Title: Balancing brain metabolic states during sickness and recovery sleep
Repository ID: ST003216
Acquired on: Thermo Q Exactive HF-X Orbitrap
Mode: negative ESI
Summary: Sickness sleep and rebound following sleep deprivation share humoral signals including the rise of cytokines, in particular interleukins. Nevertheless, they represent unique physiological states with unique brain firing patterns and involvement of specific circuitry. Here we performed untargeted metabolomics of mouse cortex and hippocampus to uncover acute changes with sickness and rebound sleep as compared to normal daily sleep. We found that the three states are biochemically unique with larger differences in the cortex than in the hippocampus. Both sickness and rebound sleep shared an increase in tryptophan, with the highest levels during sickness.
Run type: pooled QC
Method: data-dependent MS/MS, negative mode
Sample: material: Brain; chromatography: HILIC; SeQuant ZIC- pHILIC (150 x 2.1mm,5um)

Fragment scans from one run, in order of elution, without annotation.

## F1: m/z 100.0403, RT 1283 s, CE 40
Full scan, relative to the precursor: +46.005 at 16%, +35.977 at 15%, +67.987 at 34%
58.0296(1.00)
100.0399(0.18)

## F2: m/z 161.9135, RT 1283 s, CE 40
61.9883(0.02)
115.9206(1.00)
161.9137(0.18)

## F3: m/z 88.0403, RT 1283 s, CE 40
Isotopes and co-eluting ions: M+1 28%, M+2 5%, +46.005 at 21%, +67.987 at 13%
62.1500(0.22)
82.2916(0.24)
88.0404(1.00)

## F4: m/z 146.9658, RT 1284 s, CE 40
61.9882(1.00)
80.0489(0.04)

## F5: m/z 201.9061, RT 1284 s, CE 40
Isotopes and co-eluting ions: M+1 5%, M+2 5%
99.9256(0.04)
116.9284(1.00)

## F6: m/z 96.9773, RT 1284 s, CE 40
76.9701(0.02)
78.9590(1.00)
78.9668(0.22)
96.9774(0.11)

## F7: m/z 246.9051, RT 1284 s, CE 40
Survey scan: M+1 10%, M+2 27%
76.0091(0.03)
155.1298(0.03)
212.2057(0.03)
246.9053(1.00)

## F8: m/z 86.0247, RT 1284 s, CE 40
65.0930(0.26)
86.0247(1.00)

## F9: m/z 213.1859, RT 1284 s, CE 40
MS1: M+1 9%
143.0963(0.05)
213.1860(1.00)

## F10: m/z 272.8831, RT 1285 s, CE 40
61.9883(0.18)
99.9254(0.03)
116.9285(1.00)
236.8636(0.02)
254.8739(0.02)
272.8823(0.20)

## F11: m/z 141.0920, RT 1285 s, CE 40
96.0990(0.10)
141.0918(1.00)

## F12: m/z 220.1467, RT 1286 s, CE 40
55.0363(0.01)
55.0469(0.01)
100.0625(0.01)
103.1124(0.01)
118.9267(0.01)
121.8689(0.01)
148.0532(0.05)
205.1233(0.26)
220.1468(1.00)

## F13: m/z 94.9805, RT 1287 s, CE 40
75.4446(0.02)
77.9695(1.00)
78.9587(0.07)
78.9664(0.02)

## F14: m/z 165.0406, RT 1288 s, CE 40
74.9908(0.09)
79.9572(0.28)
80.9651(0.02)
91.0218(0.04)
93.0012(0.03)
93.0342(0.03)
121.0294(0.36)
147.8926(0.05)
149.0094(1.00)
165.0406(0.20)

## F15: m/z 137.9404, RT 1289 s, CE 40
80.0267(0.02)
91.0188(0.04)
92.0269(0.02)
108.0216(1.00)
111.9375(0.18)
137.9408(0.08)

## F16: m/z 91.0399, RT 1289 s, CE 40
59.9671(0.07)
74.9907(1.00)

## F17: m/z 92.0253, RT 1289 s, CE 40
59.9670(0.07)
60.9667(0.05)
65.0144(0.12)
74.9907(0.32)
75.9901(1.00)
75.9942(0.16)
92.0264(0.05)

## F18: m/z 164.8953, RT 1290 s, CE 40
74.9906(0.11)
91.0218(0.05)
93.0011(0.04)
93.0343(0.02)
121.0294(0.38)
137.0233(0.02)
147.8930(0.04)
149.0094(1.00)
150.0316(0.02)
164.8954(0.76)

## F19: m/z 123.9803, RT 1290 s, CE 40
62.9641(1.00)
78.9589(0.25)
80.9748(0.94)
94.0293(0.23)
123.9807(0.17)

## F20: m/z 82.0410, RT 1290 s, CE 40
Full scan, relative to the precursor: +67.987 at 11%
61.0660(0.21)
79.0644(0.23)
82.0411(1.00)

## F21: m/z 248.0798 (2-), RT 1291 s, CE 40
59.2987(0.03)
62.0294(0.04)
79.9573(0.06)
84.5979(0.04)
105.0371(0.04)
125.9171(0.03)
176.9946(0.04)
184.0017(0.91)
184.5048(0.16)
213.0214(0.03)
219.7389(0.03)
248.0801(1.00)

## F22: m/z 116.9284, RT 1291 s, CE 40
100.9258(1.00)

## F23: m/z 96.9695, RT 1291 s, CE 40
76.9697(0.02)
78.9590(1.00)
78.9667(0.22)
96.9693(0.17)

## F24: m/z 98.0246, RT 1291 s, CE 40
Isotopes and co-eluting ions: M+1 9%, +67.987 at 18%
58.4005(0.02)
63.0444(0.02)
71.5113(0.03)
71.5156(0.02)
75.1702(0.02)
98.0247(1.00)

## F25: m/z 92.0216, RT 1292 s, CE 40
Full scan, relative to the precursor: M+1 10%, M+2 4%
59.9669(0.06)
60.9665(0.08)
65.0143(0.14)
74.9906(0.24)
75.9902(1.00)
75.9943(0.15)
76.9873(0.03)
92.0212(0.14)

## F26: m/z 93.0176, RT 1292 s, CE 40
65.0395(0.27)
73.0113(0.39)
74.9907(1.00)
76.9876(0.57)

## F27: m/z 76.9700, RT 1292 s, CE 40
59.9670(0.02)
59.9851(0.07)
61.9640(0.01)
76.9700(1.00)

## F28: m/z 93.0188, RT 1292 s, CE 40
65.0396(0.25)
73.0115(0.43)
74.9907(1.00)
76.9875(0.59)

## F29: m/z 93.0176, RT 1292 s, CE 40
65.0395(0.28)
73.0114(0.43)
74.9907(1.00)
76.9876(0.62)

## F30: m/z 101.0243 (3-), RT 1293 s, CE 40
56.9953(0.73)
57.0343(0.64)
101.0242(1.00)
106.4237(0.47)
150.9085(0.49)
284.9960(0.57)

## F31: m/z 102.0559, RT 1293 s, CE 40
61.9881(0.70)
73.0292(0.51)
102.0559(1.00)

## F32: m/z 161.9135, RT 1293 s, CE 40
61.9882(0.03)
115.9206(1.00)
161.9135(0.17)

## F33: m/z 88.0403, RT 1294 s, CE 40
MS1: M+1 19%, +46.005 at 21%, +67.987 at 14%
68.9222(0.16)
88.0401(1.00)

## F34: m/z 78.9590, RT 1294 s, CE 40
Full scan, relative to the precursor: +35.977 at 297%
58.9069(0.01)
66.9734(0.01)
78.9590(1.00)

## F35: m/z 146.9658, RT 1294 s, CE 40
61.9882(1.00)
64.8379(0.04)
113.7579(0.04)

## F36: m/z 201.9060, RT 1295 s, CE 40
61.9879(0.02)
99.9256(0.03)
116.9285(1.00)
146.8947(0.02)

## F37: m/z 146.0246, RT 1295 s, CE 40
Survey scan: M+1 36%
61.9882(0.25)
74.2112(0.03)
146.0247(1.00)

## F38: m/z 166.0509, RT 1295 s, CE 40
68.9957(0.07)
79.9573(0.53)
80.9650(0.04)
136.0526(0.01)
150.0095(0.02)
166.0541(1.00)

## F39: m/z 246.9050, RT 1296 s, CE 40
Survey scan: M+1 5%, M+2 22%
63.1137(0.03)
98.1935(0.03)
126.4199(0.03)
232.4634(0.04)
246.9051(1.00)

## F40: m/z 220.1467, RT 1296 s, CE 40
55.0363(0.01)
57.9074(0.01)
59.0446(0.01)
83.8852(0.01)
116.9277(0.02)
148.0530(0.06)
177.1274(0.01)
205.1232(0.26)
220.1472(1.00)
